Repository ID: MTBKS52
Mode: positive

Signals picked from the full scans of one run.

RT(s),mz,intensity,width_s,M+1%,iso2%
1036,553.547,5.5e1,10,-,-
1036,623.619,5.3e1,12,-,-
1036,399.315,3.9e1,5,-,-
1036,539.532,3.7e1,15,-,-
1036,675.636,3.5e1,8,-,-
1036,670.620,3.3e1,6,-,-
1036,545.460,3.1e1,4,-,-
1036,610.623,6.3e1,9,-,-
1036,554.555,5.9e1,9,-,-
1036,603.560,5.7e1,4,-,-
1036,574.523,5.6e1,7,-,-
1036,617.564,5.3e1,4,-,-
1036,537.503,3.5e1,4,-,-
1036,520.469,3.5e1,6,-,-
1036,597.608,2.7e1,6,-,-
1036,556.449,2.7e1,8,-,-
1036,380.336,2.2e1,17,-,-
1037,564.537,7.0e1,5,-,-
1037,581.566,5.8e1,8,-,-
1037,567.554,5.6e1,11,-,-
1037,607.580,4.9e1,2,-,-
1037,612.640,2.5e1,4,-,-
1037,505.440,2.1e1,5,-,-
1037,690.654,6.0e1,8,-,-
1037,602.551,5.0e1,3,-,-
1037,508.475,3.4e1,6,-,-
1037,102.091,2.6e1,16,-,-
1037,575.408,2.0e1,5,-,-
1037,675.509,1.8e1,6,-,-
1037,503.423,1.6e1,5,-,-
1038,538.532,5.1e1,5,-,-
1038,548.515,4.9e1,8,-,-
1038,443.331,4.6e1,6,-,-
1038,523.495,3.3e1,6,-,-
1038,547.485,3.2e1,4,-,-
1038,559.484,2.8e1,4,-,-
1038,103.956,2.6e1,7,-,-
1038,513.426,2.0e1,5,-,-
1038,530.467,1.5e1,4,-,-
1038,692.683,4.4e1,7,-,-
1038,561.505,4.1e1,7,-,-
1038,627.564,3.7e1,6,-,-
1038,659.621,3.3e1,11,-,-
1039,576.539,7.1e1,30,-,-
1039,656.591,4.7e1,4,54,-
1039,844.632,4.5e1,7,-,-
1039,484.481,1.7e1,7,-,-
1039,568.563,7.1e1,5,-,-
1039,662.654,5.6e1,3,-,-
1039,577.542,4.7e1,3,-,-
1039,1347.866,3.8e1,2,76,-
1039,706.685,3.6e1,3,-,-
1039,586.516,3.1e1,5,-,-
1039,756.706,2.2e1,7,-,-
1039,738.541,2.0e1,4,-,-
1039,226.957,1.7e1,3,-,-
1039,261.132,1.7e1,4,-,-
1039,335.279,1.3e1,7,-,-
1040,704.693,4.3e1,8,-,-
1040,542.555,2.4e1,7,-,-
1040,371.274,2.3e1,4,-,-
1040,511.491,2.1e1,3,-,-
1040,754.715,1.5e1,5,-,-
1040,672.613,5.1e1,5,-,-
1040,665.664,3.4e1,5,-,-
1040,733.536,3.2e1,6,-,-
1040,519.458,2.5e1,10,-,-
1040,804.562,1.6e1,4,-,-
1041,595.586,5.4e1,6,-,-
1041,567.550,4.6e1,4,-,-
1041,621.426,3.0e1,9,-,-
1041,570.583,2.7e1,3,-,-
1041,570.452,2.6e1,4,-,-
1041,689.676,2.2e1,6,-,-
1041,661.487,1.6e1,5,-,-
1041,420.316,1.3e1,5,-,-
1041,562.526,5.6e1,11,-,-
1041,508.468,3.2e1,4,-,-
1041,273.165,2.3e1,3,-,-
1042,554.555,5.5e1,12,-,-
1042,588.549,5.0e1,4,-,-
1042,959.578,4.8e1,5,-,-
1042,512.510,3.4e1,5,-,-
1042,722.532,2.9e1,3,-,-
1042,655.578,2.8e1,3,-,-
1042,598.632,2.3e1,5,-,-
1042,265.960,2.2e1,5,-,-
1042,664.661,6.7e1,24,-,-
1042,609.603,5.5e1,10,-,-
1042,530.454,1.8e1,4,-,-
1043,582.579,7.0e1,3,-,-
1043,619.579,5.2e1,6,-,-
1043,647.627,3.9e1,7,-,-
1043,217.109,3.5e1,5,-,-
1043,732.542,2.0e1,5,-,-
1043,485.366,1.5e1,6,-,-
1043,630.589,5.4e1,17,-,-
1043,702.667,4.5e1,9,-,-
1043,399.305,3.3e1,8,-,-
1043,573.505,3.2e1,6,-,-
